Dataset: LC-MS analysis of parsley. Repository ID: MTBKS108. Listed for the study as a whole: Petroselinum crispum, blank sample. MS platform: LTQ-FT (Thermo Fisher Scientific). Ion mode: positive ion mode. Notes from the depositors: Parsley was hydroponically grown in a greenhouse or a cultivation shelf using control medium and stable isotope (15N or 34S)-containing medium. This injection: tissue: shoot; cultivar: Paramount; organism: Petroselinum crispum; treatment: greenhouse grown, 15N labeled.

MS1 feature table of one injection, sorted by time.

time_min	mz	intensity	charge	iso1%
45.00	505.2636	3.0e6	1	21
45.00	373.2220	6.7e5	1	16
45.09	638.3773	1.3e6	1	23
45.09	608.3307	8.9e5	1	21
45.12	652.4120	1.4e5	1	28
45.22	433.1128	4.3e5	1	19
45.22	847.2297	1.6e5	1	36
45.26	817.2185	3.6e5	-	-
45.26	783.2432	1.4e5	1	37
45.26	414.2334	1.3e5	-	-
45.29	567.1711	1.4e5	1	27
45.36	695.1454	6.7e5	1	27
45.39	813.2091	2.7e5	-	-
45.49	433.1704	5.9e5	1	18
45.49	450.1970	3.9e5	1	16
45.55	845.2723	2.7e5	1	38
45.55	681.2245	1.7e5	1	28
45.58	430.1343	1.2e6	1	14
45.58	635.2553	2.4e5	1	26
45.60	413.1080	5.0e5	1	19
45.60	825.2097	2.9e5	1	37
45.60	842.2365	2.2e5	1	38
45.60	497.1142	1.9e5	1	17
45.63	432.2621	2.2e6	1	14
45.63	697.1619	5.9e5	1	29
45.63	397.2254	2.4e5	1	21
45.65	667.1514	3.9e5	1	31
45.65	900.2788	3.2e5	1	41
45.65	719.2040	2.8e5	1	33
45.65	348.1291	2.2e5	1	18
45.68	488.1760	2.4e6	1	19
45.68	471.1494	2.4e6	1	17
45.68	534.3482	2.2e6	1	20
45.68	307.1023	1.4e6	1	11
45.68	504.3019	5.8e5	1	21
45.68	517.3225	3.2e5	1	25
45.68	613.1982	2.9e5	1	27
45.68	883.2516	2.6e5	1	46
45.68	555.1562	2.6e5	1	22
45.68	325.1131	1.7e5	1	14
45.68	289.0919	1.4e5	1	14
45.68	555.2784	1.3e5	1	24
45.71	682.4049	3.6e5	1	25
45.71	777.2461	3.5e5	1	34
45.71	958.3205	3.1e5	1	38
45.71	941.2944	3.0e5	1	45
45.75	652.3577	7.4e5	1	24
45.75	669.2712	1.4e5	1	33
45.78	1035.3005	3.6e5	1	54
45.78	977.2591	2.1e5	1	43
45.84	282.5774	5.1e5	1	3
45.94	565.1542	2.3e7	1	26
45.94	188.3882	6.8e5	3	22
45.94	282.5774	5.9e5	2	29
45.94	282.5810	3.8e5	2	22
46.00	433.1711	3.2e5	1	23
46.07	1129.3034	2.1e6	1	53
46.10	188.3882	5.1e5	-	-
46.23	726.4315	1.8e5	1	30
46.32	696.3839	6.4e5	1	26
46.37	429.1393	4.9e5	1	17
46.37	446.1661	4.3e5	1	18
46.40	578.3744	1.7e6	1	22
46.43	561.3490	1.8e5	1	28
46.46	441.2517	4.3e5	1	17
46.49	476.2879	5.1e6	1	14
46.49	497.2185	2.4e5	1	15
46.49	1159.3168	2.4e5	1	54
46.49	158.7651	1.3e5	-	-
46.52	548.3287	2.0e5	1	22
46.56	595.1649	4.9e6	1	24
46.56	1189.3287	4.3e5	1	61
46.56	449.1083	1.6e5	1	23
46.70	488.1766	1.4e5	1	30
46.80	667.1500	1.1e6	1	27
46.83	697.1620	2.2e5	1	31
46.86	740.4103	3.4e5	1	31
46.86	198.3920	1.5e5	-	-
46.96	595.1648	8.9e6	1	24
46.96	198.3921	2.7e5	3	18
46.96	297.5826	2.0e5	2	30
46.96	297.5867	1.5e5	2	19
46.99	1189.3263	1.1e6	1	62
46.99	595.1508	2.0e5	1	37
47.08	622.4006	1.4e6	1	23
47.08	605.3753	1.4e5	1	28
47.21	541.2447	2.2e5	1	17
47.21	520.3034	1.4e5	1	41
47.21	260.1570	1.3e5	-	-
47.24	520.3140	5.3e6	1	17
47.24	485.2778	6.7e5	1	18
47.24	373.2223	2.1e5	1	16
47.24	173.4409	1.5e5	-	-
47.24	592.3548	1.3e5	1	22
47.27	438.2336	3.0e5	1	19
47.40	784.4371	1.5e5	1	29
47.43	651.1544	6.7e6	1	26
47.43	217.0561	2.0e5	-	-
47.43	1301.3087	1.9e5	1	66
47.43	325.5774	1.5e5	2	35
47.71	666.4272	5.1e5	1	26
47.82	433.1126	1.3e6	1	18
47.85	434.2024	2.1e5	1	22
47.88	564.3401	6.1e6	1	19
47.88	529.3042	5.9e5	1	20
47.88	585.2710	2.2e5	1	19
47.91	683.2864	2.1e5	1	38
47.91	564.3279	1.8e5	1	23
47.91	188.1168	1.8e5	-	-
48.08	1301.3105	1.4e6	1	65
48.17	217.0558	1.4e6	3	42
48.23	646.2455	1.8e5	1	20
48.23	656.1382	1.7e5	-	-
48.25	651.1541	7.3e7	1	29
48.25	325.5774	2.3e6	2	28
48.25	217.0559	2.2e6	3	27
48.25	325.5822	1.2e6	2	27
48.25	162.7912	2.0e5	-	-
48.28	651.1364	1.4e6	1	53
48.28	710.4564	1.8e5	1	30
48.40	490.1932	1.7e5	1	25
48.49	217.3907	3.3e5	-	-
48.52	608.3674	4.4e6	1	24
48.52	573.3317	3.6e5	1	24
48.58	599.2269	2.3e5	1	36
48.78	1331.3198	4.6e5	1	66
48.89	434.2026	3.6e5	1	19
48.92	417.1761	1.9e5	1	18
49.03	457.2075	1.4e5	1	24
49.03	652.3747	1.3e5	1	26
49.06	652.3929	3.0e6	1	27
49.06	617.3577	3.3e5	1	25
49.15	1361.3300	1.1e6	1	64
49.18	681.1650	2.3e7	1	33
49.18	227.0600	6.9e5	3	29
49.18	340.5828	6.2e5	2	34
49.18	340.5881	3.8e5	2	31
49.21	681.1871	2.2e5	1	32
49.38	683.2846	3.0e6	1	34
49.38	429.1396	3.4e5	1	17
49.38	682.2897	2.9e5	-	-
49.38	411.1291	1.4e5	1	19
49.41	446.1660	7.8e5	1	17
49.41	1109.3028	1.4e5	1	51
49.55	696.4188	2.3e6	1	28
49.76	737.1316	2.0e5	1	47
49.76	368.5775	2.0e5	2	38
49.76	1473.3115	1.4e5	1	70
49.76	368.5840	1.3e5	1	4
49.80	737.1546	8.1e6	1	28
49.80	245.7241	2.4e5	-	-
49.89	459.2228	3.8e5	1	20
49.92	665.2086	4.8e5	1	30
49.99	740.4459	9.7e5	1	29
50.03	651.1548	2.3e6	1	28
50.13	466.2649	2.9e5	1	18
50.21	713.3240	1.7e5	1	33
50.40	173.0403	3.4e5	-	-
50.44	784.4732	3.3e5	1	31
50.44	1169.2641	1.3e5	1	58
50.51	519.1123	1.2e7	1	22
50.51	1037.2215	5.4e5	1	44
50.51	259.5564	3.1e5	2	29
50.51	259.5595	2.0e5	2	18
50.55	173.0404	3.7e5	3	17
50.62	767.1675	1.9e5	1	34
51.02	737.1931	3.1e5	1	36
51.10	549.1229	5.3e6	1	22
51.10	183.0443	1.5e5	3	17
51.13	1097.2436	1.6e5	1	52
51.20	681.2703	2.8e5	1	33
51.55	610.2344	2.1e5	1	24
51.73	460.1813	2.1e5	1	17
52.09	466.2645	5.3e5	1	19
52.12	607.1652	1.2e6	1	27
52.16	751.2065	1.7e6	1	32
52.16	693.1661	6.0e5	1	29
52.26	442.2648	1.4e5	1	18
52.40	721.2335	4.8e5	1	30
52.47	695.1807	1.3e6	1	28
52.54	416.1915	1.5e5	1	16
52.97	797.1917	3.8e5	1	36
53.30	466.2645	1.9e5	1	21
53.69	635.1594	1.4e6	1	28
54.16	655.1650	5.5e5	1	29
54.31	807.2322	1.4e6	1	36
54.82	625.1539	1.5e6	1	30
54.82	642.1819	1.7e5	1	31
54.96	490.1706	2.1e5	1	22
55.00	309.0968	1.4e5	1	15
55.61	617.1861	8.0e5	1	28
55.61	634.2129	6.7e5	1	27
55.61	453.1392	3.9e5	1	20
55.75	395.0970	1.0e6	1	15
55.79	559.1438	2.6e6	1	25
55.79	1117.2855	2.7e5	1	56
55.79	1134.3111	2.2e5	1	67
55.82	576.1705	1.5e6	1	25
56.07	490.1707	1.7e5	1	26
56.43	634.2124	3.4e6	1	28
56.47	1250.3975	6.5e5	1	62
56.50	453.1386	5.2e6	1	17
56.50	1233.3704	7.1e5	1	62
56.50	681.2982	1.8e5	1	36
56.50	617.1701	1.3e5	1	34
56.50	151.0485	1.3e5	3	14
56.54	617.1859	3.5e6	1	28
56.54	471.1495	1.7e6	1	18
56.54	1069.3215	8.0e5	1	52
56.54	905.2735	7.7e5	1	46
56.54	721.1992	2.9e5	1	36
56.54	226.5693	1.5e5	-	-
56.64	1192.3554	4.2e5	1	62
56.68	847.2309	5.5e5	1	34
56.68	1175.3274	5.3e5	1	60
56.68	651.1566	4.4e5	1	28
56.68	1011.2793	3.9e5	1	54
56.83	131.7006	1.7e5	-	-
56.86	1183.2818	1.8e5	1	56
56.90	395.0968	7.4e6	1	14
56.90	1119.2924	4.0e5	1	26
56.93	789.1873	2.4e6	1	35
56.93	413.1077	1.9e6	1	14
56.93	953.2369	7.2e5	1	47
56.93	807.1997	3.8e5	1	39
56.93	436.1242	2.9e5	-	-
56.93	197.5483	2.4e5	-	-
56.93	541.1350	1.7e5	1	33
56.97	559.1441	4.1e6	1	24
56.97	576.1708	2.8e6	1	26
57.00	1117.2831	2.1e6	1	53
57.03	197.5495	2.3e5	-	-
57.07	1134.3107	1.1e6	1	54
57.41	833.2495	2.6e5	1	38
57.48	473.1441	1.6e5	1	24
58.42	305.1018	2.7e5	1	15
58.49	490.1706	1.5e5	1	23
58.59	735.2115	9.0e5	1	32
58.77	559.1444	1.9e5	1	26
59.77	559.1441	3.2e5	1	26
59.77	576.1707	2.5e5	1	26
60.81	651.1546	4.2e5	1	29
61.30	651.1546	4.4e5	1	30
62.33	651.1545	5.9e5	1	26
62.36	745.0933	1.3e5	1	33
64.15	929.4574	2.4e5	1	44
64.26	651.1548	4.1e5	1	24
64.26	317.2814	1.4e5	1	16
66.30	651.1548	2.2e5	1	30
69.85	651.1549	1.3e5	-	-
70.05	651.1546	4.5e5	1	30
71.66	247.0600	1.3e5	1	12
71.80	217.0493	6.3e5	1	10
71.94	217.0494	6.5e5	-	-
72.00	694.3997	3.3e5	1	33
72.00	677.3735	1.6e5	1	34
72.17	217.0495	2.6e5	-	-
72.49	599.4089	2.1e5	1	41
72.81	387.1798	3.5e5	1	21
72.85	404.2063	4.2e5	1	20
72.85	790.3793	2.0e5	1	43
72.85	811.3082	1.4e5	1	48
73.19	504.3163	4.0e5	1	26
73.23	469.2793	1.5e5	1	25
73.26	253.0856	1.4e6	-	-
73.39	253.0855	5.3e6	-	-
73.49	253.0855	6.6e6	1	0
73.49	505.1640	1.1e6	1	34
73.49	126.5428	2.5e5	-	-
73.52	254.0891	8.2e5	1	8
73.52	253.0826	1.6e5	1	13
73.63	126.5429	2.1e5	-	-
74.31	261.1744	1.8e5	-	-
74.38	680.4058	2.1e5	1	27
74.67	636.3797	3.4e5	1	23
74.98	592.3534	4.2e5	1	19
75.34	548.3276	4.5e5	1	18
75.51	317.1018	2.6e5	1	14
75.51	143.5455	2.1e5	-	-
75.73	287.0908	1.2e7	1	11
75.73	143.5455	4.2e5	-	-
75.76	504.3017	3.9e5	1	18
75.76	573.1754	3.0e5	1	34
75.82	746.2807	2.1e5	1	42
75.85	143.5463	3.1e5	-	-
76.21	460.2752	4.0e5	1	16
76.28	221.1664	2.8e5	1	14
76.37	651.1548	4.1e5	1	30
76.47	221.1664	9.2e5	1	14
76.56	441.3255	3.6e5	1	26
76.56	519.3206	1.9e5	1	28
76.60	221.1665	9.2e5	1	14
76.70	416.2490	1.6e5	1	19
76.87	651.1547	4.1e5	1	29
77.38	1114.5349	1.7e5	2	82
77.95	209.1171	4.3e5	1	16
78.08	194.0937	1.3e5	1	14
78.11	250.1436	3.5e5	1	15
78.18	209.1171	6.5e5	1	11
78.25	479.2892	6.5e5	1	24
78.35	209.1171	5.2e5	-	-
78.75	359.2212	6.7e5	1	17
78.75	341.2109	3.1e5	1	22
78.75	376.2479	1.6e5	1	20
79.38	672.4157	3.0e5	1	31
79.38	655.3896	1.7e5	1	32
79.56	479.2891	6.2e5	1	22
79.81	651.1551	2.3e5	1	28
80.07	651.1551	1.4e5	1	32
80.42	235.1821	3.9e5	1	17
80.45	521.3361	5.8e5	1	24
80.56	235.1822	2.5e5	-	-
80.84	583.4141	1.8e5	1	42
81.02	532.3476	2.6e5	1	26
81.77	651.1554	1.8e5	1	26
81.91	521.3358	1.7e6	1	22
82.99	433.2580	9.6e5	1	21
83.03	450.2848	4.5e5	1	23
83.19	373.2368	2.3e6	1	20
83.22	355.2264	1.2e6	1	19
83.22	390.2637	4.8e5	1	20
83.22	371.2217	2.5e5	1	24
83.22	395.2193	1.6e5	1	25
83.46	455.2893	1.0e6	1	18
84.64	343.2263	6.3e5	1	19
86.25	249.1978	1.9e5	1	17
86.46	301.1067	7.0e5	1	14
86.92	497.3359	1.6e6	1	20
87.42	271.0961	2.4e6	1	13
88.41	534.2943	1.4e5	1	14
89.11	651.1553	2.0e5	1	27
90.83	352.2480	2.1e5	1	18
91.96	888.5317	1.3e5	1	46
95.17	645.4004	1.9e5	1	37
95.21	698.4461	1.4e6	1	34
95.21	663.4108	2.7e5	1	36
95.87	710.4473	3.2e5	1	36
95.90	371.2213	5.9e5	1	21
95.90	393.2037	1.4e5	1	22
97.76	651.1554	4.2e5	1	29
97.94	738.4302	5.6e5	1	38
98.05	651.1559	3.2e5	1	25
98.31	694.4037	7.3e5	1	33
98.66	650.3775	9.0e5	1	32
98.98	606.3515	1.3e6	1	33
99.20	599.4103	2.6e5	1	38
99.34	562.3251	2.4e6	1	25
99.34	583.2558	2.0e5	1	15
99.38	545.3002	1.5e5	1	17
99.41	700.4645	1.4e5	1	36
99.64	518.2989	2.9e6	1	18
99.68	539.2293	2.9e5	1	12
99.68	523.2555	2.9e5	1	13
99.68	501.2736	1.9e5	1	14
99.98	457.2471	1.8e5	1	13
100.02	479.2292	2.2e5	1	13
100.02	495.2031	1.9e5	1	13
100.06	474.2728	1.7e6	1	12
100.13	794.5061	3.2e5	1	37
100.19	430.2468	1.3e6	1	12
100.19	435.2028	1.6e5	1	13
100.19	451.1768	1.4e5	1	16
100.57	972.5796	1.9e5	1	47
100.61	726.4784	1.2e6	1	34
100.68	794.5064	1.8e5	1	36
100.72	615.4047	5.9e5	1	39
100.75	928.5519	7.3e5	1	51
100.92	738.4804	1.7e5	1	36
100.95	884.5239	1.9e6	1	52
100.98	905.4562	2.2e5	1	43
101.08	618.4290	3.5e5	1	31
101.17	840.4980	4.6e6	1	49
101.17	861.4296	6.0e5	1	39
101.17	280.1737	1.4e5	3	39
101.41	796.4720	9.0e6	1	48
101.41	817.4029	9.6e5	1	39
101.41	265.4976	2.9e5	3	43
101.41	801.4302	2.4e5	1	32
101.41	398.2367	2.4e5	2	46
101.41	779.4487	2.4e5	1	33
101.41	398.2438	1.5e5	2	46
101.47	618.4297	1.6e5	1	32
101.50	794.5074	1.5e5	1	49
101.56	780.5284	2.8e5	1	38
101.62	752.4460	1.5e7	1	44
101.62	250.8215	4.8e5	3	41
101.62	376.2235	3.9e5	2	46
101.62	735.4221	3.4e5	1	30
101.62	376.2299	2.6e5	2	42
101.62	645.3715	1.5e5	1	24
101.65	773.3764	1.7e6	1	43
101.65	757.4035	5.8e5	1	37
101.65	752.4210	3.9e5	1	42
101.65	766.4645	1.6e5	1	32
101.86	708.4195	2.4e7	1	44
101.86	729.3495	2.7e6	1	38
101.86	713.3769	1.2e6	1	32
101.86	236.1453	7.3e5	3	40
101.86	354.2102	6.2e5	2	43
101.86	691.3959	4.5e5	1	25
